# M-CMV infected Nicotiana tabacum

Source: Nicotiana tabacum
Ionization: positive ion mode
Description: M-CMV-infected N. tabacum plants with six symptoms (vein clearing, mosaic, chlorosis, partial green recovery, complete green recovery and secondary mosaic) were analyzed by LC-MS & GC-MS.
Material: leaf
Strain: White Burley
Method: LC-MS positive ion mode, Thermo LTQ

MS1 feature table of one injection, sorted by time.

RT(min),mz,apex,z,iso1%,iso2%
5.41,634.6,1.9e5,-,-,-
5.41,303.4,1.4e5,-,-,-
5.41,632.5,1.1e5,1,56,-
5.41,960.5,7.5e4,1,52,-
5.41,397.2,7.0e4,1,35,-
5.42,289.3,1.9e6,1,32,5
5.42,271.3,7.7e5,1,21,13
5.42,306.2,3.8e5,1,21,-
5.43,324.1,9.0e5,1,21,3
5.43,304.2,7.2e5,1,22,-
5.43,309.4,1.4e5,-,-,-
5.43,287.1,8.2e4,-,-,-
5.43,518.5,6.9e4,1,31,-
5.45,537.6,2.6e5,1,26,7
5.45,532.3,1.1e5,1,30,-
5.45,297.3,7.5e4,-,-,-
5.47,701.6,1.3e5,1,38,-
5.47,268.2,6.7e4,1,30,21
5.48,299.3,6.8e4,-,-,-
5.48,321.4,6.8e4,-,-,-
5.48,306.1,4.1e5,1,26,-
5.48,634.6,6.2e4,-,-,-
5.49,289.3,1.2e6,1,22,4
5.49,329.4,9.2e5,1,23,4
5.49,271.3,4.3e5,1,25,-
5.49,636.4,2.7e5,-,-,-
5.49,559.7,7.2e4,1,47,-
5.50,96.0,1.1e5,-,-,-
5.51,520.5,2.1e5,1,29,8
5.51,542.6,1.7e5,-,-,-
5.51,745.7,9.5e4,1,51,19
5.51,318.2,6.5e4,-,-,-
5.52,654.2,3.3e5,1,42,11
5.52,637.5,1.9e5,1,37,12
5.52,379.3,2.2e5,1,30,7
5.52,758.7,2.0e5,1,46,-
5.52,316.2,1.0e5,1,27,-
5.52,723.8,8.7e4,1,37,10
5.52,780.7,8.1e4,1,46,-
5.53,289.3,3.0e5,1,21,-
5.53,324.2,2.1e5,1,21,-
5.53,329.4,1.9e5,1,31,-
5.53,271.4,1.9e5,-,-,-
5.53,677.7,7.7e4,1,48,-
5.54,837.4,6.4e4,1,46,-
5.54,769.8,1.8e6,1,47,12
5.54,520.6,9.8e4,-,-,-
5.56,764.4,1.5e6,1,43,13
5.56,763.7,2.2e5,-,-,-
5.56,585.7,1.3e5,1,50,12
5.58,320.2,4.0e5,1,23,-
5.58,325.4,3.7e5,1,26,6
5.58,303.4,6.4e4,-,-,-
5.60,329.4,9.0e4,-,-,-
5.60,289.3,6.2e4,-,-,-
5.61,332.2,1.3e5,1,23,-
5.62,907.7,6.1e5,1,61,25
5.62,866.9,8.7e4,1,53,29
5.62,820.9,8.3e4,1,54,21
5.62,885.7,1.2e6,1,55,28
5.62,496.6,2.4e5,1,28,10
5.62,518.6,2.2e5,1,19,-
5.62,865.8,7.0e4,-,-,-
5.63,377.4,6.6e4,1,27,-
5.64,699.7,1.2e5,-,-,-
5.66,959.8,2.3e6,1,54,18
5.66,954.5,6.2e5,1,57,18
5.66,444.3,1.9e5,1,25,7
5.67,372.3,8.6e4,1,37,-
5.67,953.8,8.6e4,-,-,-
5.67,377.4,6.2e4,1,33,-
5.67,536.2,1.7e5,1,52,-
5.69,412.3,2.1e5,1,27,5
5.72,915.9,1.0e5,1,49,29
5.72,601.5,9.1e4,1,42,13
5.72,256.3,5.4e5,1,17,2
5.72,871.8,2.3e5,1,64,26
5.72,306.3,1.8e5,1,29,-
5.72,289.3,1.6e5,1,19,-
5.72,278.5,1.2e5,-,-,-
5.72,829.8,1.1e5,1,58,-
5.72,311.4,9.2e4,1,29,-
5.72,305.6,8.1e4,-,-,-
5.75,783.7,6.5e4,1,69,-
5.76,282.4,3.2e5,1,21,-
5.76,634.1,7.9e4,-,-,-
5.76,754.6,6.8e4,1,51,-
5.77,682.9,4.4e6,-,-,-
5.77,721.8,7.6e4,1,48,-
5.77,353.4,5.6e6,1,21,3
5.77,348.3,5.5e6,1,21,3
5.77,684.2,1.5e6,1,22,6
5.77,331.3,7.3e5,1,23,5
5.77,777.8,2.7e5,1,56,-
5.77,421.2,1.3e5,1,26,10
5.77,313.5,1.3e5,1,21,-
5.78,681.1,1.2e5,-,-,-
5.82,374.2,9.1e4,1,34,-
5.82,379.4,8.1e4,1,26,-
5.83,524.6,9.1e4,1,24,-
5.85,228.3,9.7e4,1,25,-
5.86,771.8,7.4e5,1,46,14
5.86,766.5,3.2e5,1,39,12
5.86,941.9,2.2e5,1,55,21
5.86,935.9,7.8e4,-,-,-
5.87,813.8,1.7e5,1,51,23
5.87,429.5,8.0e4,1,27,-
5.88,765.9,6.7e4,-,-,-
5.88,778.8,8.7e4,-,-,-
5.88,779.9,7.1e4,-,-,-
5.88,936.8,6.3e4,-,-,-
5.89,367.5,6.6e4,1,23,-
5.91,803.9,1.1e5,1,49,-
5.91,636.5,9.8e4,-,-,-
5.93,551.5,1.6e5,1,46,12
5.93,96.0,1.0e5,-,-,-
5.93,568.6,9.2e4,-,-,-
5.93,599.5,7.6e4,1,39,16
5.94,811.8,1.2e5,1,46,-
5.96,700.6,2.3e5,1,48,20
5.96,786.8,1.0e5,1,74,-
5.96,381.4,1.6e5,1,28,5
5.96,808.8,1.1e5,1,56,-
5.97,284.5,6.3e5,1,24,2
5.97,376.3,1.1e5,1,34,-
5.97,306.4,9.9e4,1,19,-
5.97,663.6,8.8e4,1,47,-
5.98,865.4,6.2e4,1,55,21
6.00,391.2,4.0e5,1,25,-
6.01,792.4,3.1e6,1,49,12
6.01,613.7,3.0e5,1,39,9
6.01,310.5,8.3e4,1,21,-
6.01,413.5,8.3e4,1,19,10
6.01,797.8,2.8e6,1,43,13
6.01,782.7,8.2e4,-,-,-
6.02,388.2,8.7e4,1,26,-
6.02,359.3,7.6e5,1,21,4
6.02,714.4,2.5e5,1,36,-
6.02,341.6,1.3e5,1,26,-
6.03,739.0,7.4e6,1,33,7
6.03,381.5,6.2e6,1,22,2
6.03,376.3,4.6e6,1,24,4
6.04,375.7,1.0e6,-,-,-
6.04,736.9,2.7e5,-,-,-
6.08,336.4,8.5e4,1,27,9
6.08,700.6,2.4e5,-,-,-
6.08,593.6,8.9e4,1,46,9
6.08,163.2,8.4e4,1,19,18
6.11,806.6,4.7e6,-,-,-
6.11,804.9,4.3e6,-,-,-
6.11,410.8,2.3e5,-,-,-
6.11,802.8,2.3e5,-,-,-
6.11,826.7,1.7e5,-,-,-
6.11,825.7,7.0e4,-,-,-
6.12,395.3,1.6e7,1,25,4
6.12,811.2,7.1e6,1,44,13
6.12,803.6,8.0e5,-,-,-
6.12,809.9,6.9e5,-,-,-
6.12,417.5,6.7e5,1,23,4
6.12,411.8,6.3e5,1,12,-
6.12,714.4,3.3e5,1,44,10
6.12,410.2,1.2e5,-,-,-
6.12,801.8,9.9e4,-,-,-
6.12,394.7,2.5e6,-,-,-
6.15,612.3,8.6e4,-,-,-
6.15,699.8,7.1e4,-,-,-
6.16,586.4,8.4e4,1,38,-
6.17,700.6,2.5e5,1,41,17
6.17,613.7,1.2e5,1,36,-
6.17,608.5,7.9e5,1,41,-
6.17,610.5,3.2e5,1,40,-
6.17,967.9,1.4e5,1,55,-
6.17,607.9,1.1e5,-,-,-
6.17,613.8,1.1e5,1,38,-
6.17,962.5,6.9e4,1,48,24
6.17,906.0,6.4e4,1,90,-
6.18,885.7,8.9e4,1,69,-
6.20,160.9,7.7e4,-,-,-
6.21,634.5,2.8e5,1,41,13
6.23,931.8,3.1e5,1,53,19
6.23,926.5,1.5e5,1,58,20
6.25,773.8,1.8e5,1,48,15
6.25,742.4,6.8e4,1,49,19
6.25,767.8,6.5e4,-,-,-
6.25,764.5,6.3e4,1,45,26
6.26,769.5,1.6e5,1,31,10
6.28,638.6,8.0e4,1,50,29
6.28,768.5,3.5e5,-,-,-
6.28,780.7,3.0e5,1,45,16
6.32,198.9,8.4e4,-,-,-
6.35,205.1,6.3e4,-,-,-
6.38,182.0,9.2e4,-,-,-
6.38,96.8,9.2e5,1,4,-
6.38,304.1,8.7e4,1,25,-
6.42,195.8,2.2e5,-,-,-
6.43,95.6,7.3e4,-,-,-
6.44,116.0,1.1e5,-,-,-
6.44,198.0,8.0e4,-,-,-
6.45,180.1,8.4e4,-,-,-
6.54,195.2,7.4e4,-,-,-
